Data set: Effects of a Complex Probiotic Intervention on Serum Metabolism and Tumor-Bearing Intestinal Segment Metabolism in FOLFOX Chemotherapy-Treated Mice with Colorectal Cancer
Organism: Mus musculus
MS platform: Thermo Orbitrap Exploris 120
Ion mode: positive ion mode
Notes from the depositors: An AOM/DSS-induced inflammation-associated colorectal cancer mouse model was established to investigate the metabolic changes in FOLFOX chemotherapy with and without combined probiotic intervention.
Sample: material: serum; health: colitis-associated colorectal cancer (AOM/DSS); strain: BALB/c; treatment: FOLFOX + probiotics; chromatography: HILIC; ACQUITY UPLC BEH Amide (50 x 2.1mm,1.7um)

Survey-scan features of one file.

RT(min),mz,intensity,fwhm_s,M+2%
1.82,562.326,1.4e7,5,-
1.84,522.355,2.0e8,5,-
1.84,1045.716,2.6e7,4,-
1.84,480.344,1.2e7,5,-
1.84,594.449,5.3e6,5,-
1.84,606.449,5.1e6,5,-
1.85,1043.702,3.4e7,4,-
1.85,1041.683,1.1e7,5,-
1.85,74.096,6.8e6,6,-
1.85,647.511,4.4e6,5,11
1.86,510.355,3.5e7,5,-
1.86,580.433,1.6e7,5,7
1.86,542.322,9.2e6,5,-
1.86,751.461,6.2e6,6,-
1.87,520.339,4.2e8,5,-
1.87,1015.671,5.3e7,4,-
1.87,518.322,2.2e7,5,-
1.87,112.050,2.1e7,4,-
1.87,723.430,1.3e7,3,8
1.87,455.188,1.1e7,3,-
1.87,1021.625,8.8e6,3,25
1.87,1005.687,5.6e6,4,-
1.87,558.295,5.1e6,5,-
1.87,466.329,5.0e6,4,-
1.87,747.430,5.0e6,3,-
1.88,496.339,1.1e9,5,5
1.88,991.671,7.8e7,3,17
1.88,526.292,4.9e7,5,-
1.88,534.295,1.4e7,5,-
1.88,795.429,8.2e6,3,-
1.88,1093.626,4.3e6,3,-
1.88,997.625,4.0e6,3,-
1.89,568.339,1.1e9,4,7
1.89,1063.671,1.0e8,3,23
1.89,1039.671,3.3e7,4,-
1.89,1135.672,3.2e7,3,26
1.89,1087.672,2.6e7,3,-
1.89,502.292,2.4e7,4,4
1.89,590.321,1.8e7,3,-
1.89,606.295,1.5e7,4,8
1.89,550.386,1.4e7,5,-
1.89,494.324,1.0e7,4,-
1.89,552.402,8.7e6,5,-
1.89,572.371,3.9e6,4,-
1.89,118.186,3.7e6,3,-
1.90,538.386,3.5e7,5,6
1.90,1111.672,2.7e7,3,28
1.90,482.323,1.0e7,5,-
1.90,566.322,9.1e6,5,-
1.90,582.294,5.0e6,3,-
1.90,438.298,4.5e6,4,-
1.91,1091.703,1.3e8,3,25
1.91,1061.749,6.5e6,3,-
1.91,121.301,4.5e6,3,-
1.92,544.339,4.5e8,5,15
1.92,1067.703,8.5e7,4,27
1.92,562.326,2.7e7,5,12
1.92,1089.687,1.9e7,3,-
1.92,525.321,6.1e6,4,-
1.92,536.371,5.2e6,5,-
1.93,524.371,3.6e9,4,6
1.93,1047.734,3.4e8,4,19
1.93,904.590,8.1e7,3,16
1.93,627.534,3.2e7,3,8
1.93,887.564,1.8e7,3,19
1.93,116.416,1.3e7,3,-
1.93,1066.688,8.4e6,6,-
1.93,548.372,7.2e6,5,-
1.93,116.527,6.5e6,4,-
1.93,902.575,5.6e6,3,-
1.93,506.361,5.1e6,5,-
1.93,116.192,3.9e6,3,-
1.95,522.355,6.0e8,4,-
1.95,1045.717,1.2e8,3,-
1.95,1033.718,1.9e7,3,23
1.96,1043.703,1.1e8,3,-
1.96,1041.686,2.8e7,3,-
1.96,542.322,1.4e7,5,-
1.96,876.559,8.2e6,3,-
1.96,560.311,4.8e6,5,-
1.96,1031.701,4.6e6,4,-
1.96,115.968,3.8e6,3,-
1.97,1019.702,2.1e8,3,18
1.97,510.355,1.2e8,5,5
1.97,110.186,9.3e6,2,-
1.97,113.301,7.7e6,3,-
1.97,1029.687,5.9e6,5,-
1.97,1049.657,5.8e6,3,-
1.97,110.297,4.9e6,2,-
1.97,113.412,4.3e6,3,-
1.98,520.339,1.0e9,4,-
1.98,1039.671,3.0e7,3,-
1.98,1005.686,2.5e7,3,21
1.98,558.295,7.4e6,5,-
1.98,444.367,5.6e6,4,-
1.98,508.340,5.4e6,5,-
1.99,1015.671,2.3e8,3,-
1.99,526.292,1.5e8,3,5
1.99,1021.625,3.6e7,3,23
1.99,112.853,9.2e6,3,-
